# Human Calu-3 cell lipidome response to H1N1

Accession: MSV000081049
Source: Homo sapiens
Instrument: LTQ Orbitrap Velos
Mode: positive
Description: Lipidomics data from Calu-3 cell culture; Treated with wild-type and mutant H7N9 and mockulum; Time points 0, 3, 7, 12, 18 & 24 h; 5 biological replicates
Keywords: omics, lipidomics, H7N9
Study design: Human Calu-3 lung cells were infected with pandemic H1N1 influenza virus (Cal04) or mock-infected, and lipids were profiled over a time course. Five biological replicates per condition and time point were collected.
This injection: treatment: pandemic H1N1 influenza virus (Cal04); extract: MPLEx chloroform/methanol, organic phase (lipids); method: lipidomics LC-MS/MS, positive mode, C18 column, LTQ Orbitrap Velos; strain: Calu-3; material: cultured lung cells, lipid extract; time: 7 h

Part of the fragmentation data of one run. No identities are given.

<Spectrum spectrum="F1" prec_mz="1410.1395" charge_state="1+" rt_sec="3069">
<mz_array>367.2101 686.6146 687.7374 688.6398 703.6317 704.6564 705.6323 706.6294 707.7130 718.6063 719.6125 720.6736 721.5769 746.7251 808.0215 808.8344 809.8560 828.8518 886.8765 887.6886 888.7292 889.7671 890.6611 1350.6967 1378.4314</mz_array>
<intensity_array>2 2 3 1 26 84 100 80 32 3 5 6 2 2 1 1 1 1 7 35 57 80 41 2 1</intensity_array>
</Spectrum>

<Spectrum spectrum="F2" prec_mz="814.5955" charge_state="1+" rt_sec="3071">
<mz_array>184.0211 508.5441 509.3788 510.4550 516.3148 526.1487 528.3338 529.2917 573.1469 576.8153 628.5684 631.5642 673.6554 690.5709 716.5028 755.6438 758.5944 782.5747 796.6488 797.5715</mz_array>
<intensity_array>69 13 28 9 9 7 8 15 13 13 10 37 4 11 23 22 9 9 100 10</intensity_array>
</Spectrum>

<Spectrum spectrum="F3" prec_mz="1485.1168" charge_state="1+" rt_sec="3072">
<mz_array>685.7004 703.6108 704.6127 705.6101 717.5735 780.6061 781.6759 782.6293 783.5302 795.7046 796.6571 885.7704 886.8549 963.6787 964.7266 965.6713 1426.1786</mz_array>
<intensity_array>2 52 7 1 3 9 14 86 1 1 8 1 1 10 17 100 2</intensity_array>
</Spectrum>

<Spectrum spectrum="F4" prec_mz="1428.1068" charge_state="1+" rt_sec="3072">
<mz_array>146.9798 184.0708 198.0863 502.4903 520.5017 521.5067 542.4835 543.4862 666.4741 667.4783 725.5463 726.5500 1184.4142 1185.2268 1233.1177 1298.3812</mz_array>
<intensity_array>11 5 4 1 2 1 90 66 100 77 26 23 1 2 1 1</intensity_array>
</Spectrum>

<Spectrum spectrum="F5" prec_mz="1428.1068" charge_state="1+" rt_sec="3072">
<mz_array>542.5099 543.5179 666.5230 667.5586 717.6522 725.6019 726.6039 727.4358 908.6072 909.5941</mz_array>
<intensity_array>17 7 32 16 1 100 50 1 2 1</intensity_array>
</Spectrum>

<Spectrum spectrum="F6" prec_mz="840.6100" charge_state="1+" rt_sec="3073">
<mz_array>184.0658 239.2837 283.3253 295.2291 374.2079 395.4013 426.3006 477.4325 510.3217 546.5834 559.4648 571.6992 572.3892 584.6302 600.5352 608.5951 627.2980 653.4617 655.7014 657.8173 699.6844 781.4353 784.8472 798.6095 805.7112 822.5959 823.6073 831.3866</mz_array>
<intensity_array>75 5 5 7 5 6 7 6 5 8 6 6 5 6 12 5 12 14 59 9 20 93 4 11 5 100 30 23</intensity_array>
</Spectrum>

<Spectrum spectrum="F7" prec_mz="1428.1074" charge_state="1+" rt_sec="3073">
<mz_array>146.9798 184.0706 198.0862 502.4908 520.5007 542.4833 666.4741 725.5467</mz_array>
<intensity_array>7 1 2 1 2 86 100 27</intensity_array>
</Spectrum>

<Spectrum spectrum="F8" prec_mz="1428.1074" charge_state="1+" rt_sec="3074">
<mz_array>542.5959 666.5240 717.5870 725.5967 726.7324 908.7307 1075.2732</mz_array>
<intensity_array>18 33 3 100 3 2 2</intensity_array>
</Spectrum>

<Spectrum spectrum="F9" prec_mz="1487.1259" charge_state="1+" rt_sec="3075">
<mz_array>685.6848 686.6829 703.6617 704.6432 705.6214 717.6748 718.7127 756.6406 782.6312 783.6418 784.6254 796.6232 797.6401 798.6222 886.7358 887.8181 907.6119 965.6991 966.6798 967.6869 968.4934 1427.0549 1428.0332</mz_array>
<intensity_array>2 2 37 40 9 2 2 2 56 69 20 6 8 3 3 2 2 59 100 29 1 2 1</intensity_array>
</Spectrum>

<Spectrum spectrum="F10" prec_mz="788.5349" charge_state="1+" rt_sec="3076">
<mz_array>183.9836 185.1273 377.1326 464.3068 504.5097 519.5216 522.3620 524.3922 526.4459 603.7597 605.6421 608.9620 646.8053 669.8407 688.4075 690.6094 729.6503 770.5742 772.0586</mz_array>
<intensity_array>100 3 2 3 3 9 2 2 3 4 4 3 7 4 5 3 12 19 1</intensity_array>
</Spectrum>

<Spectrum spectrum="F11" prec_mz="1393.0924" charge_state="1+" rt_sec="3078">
<mz_array>685.6984 688.5784 689.6335 690.5530 691.5273 703.6041 704.6057 705.3906 717.6064 775.5861 793.7930 814.5834 871.7737 873.5956 874.6006 886.6979 887.7444 1334.0856</mz_array>
<intensity_array>2 2 3 100 1 50 15 1 3 1 2 2 1 85 1 4 1 2</intensity_array>
</Spectrum>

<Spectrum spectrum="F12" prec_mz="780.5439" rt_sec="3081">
<mz_array>184.0307 185.0050 494.2259 596.5193 597.6522 652.6678 689.4766 720.6849 721.5721 748.1077 749.9028 750.5370 762.7699</mz_array>
<intensity_array>100 2 2 4 3 1 4 2 15 2 2 5 6</intensity_array>
</Spectrum>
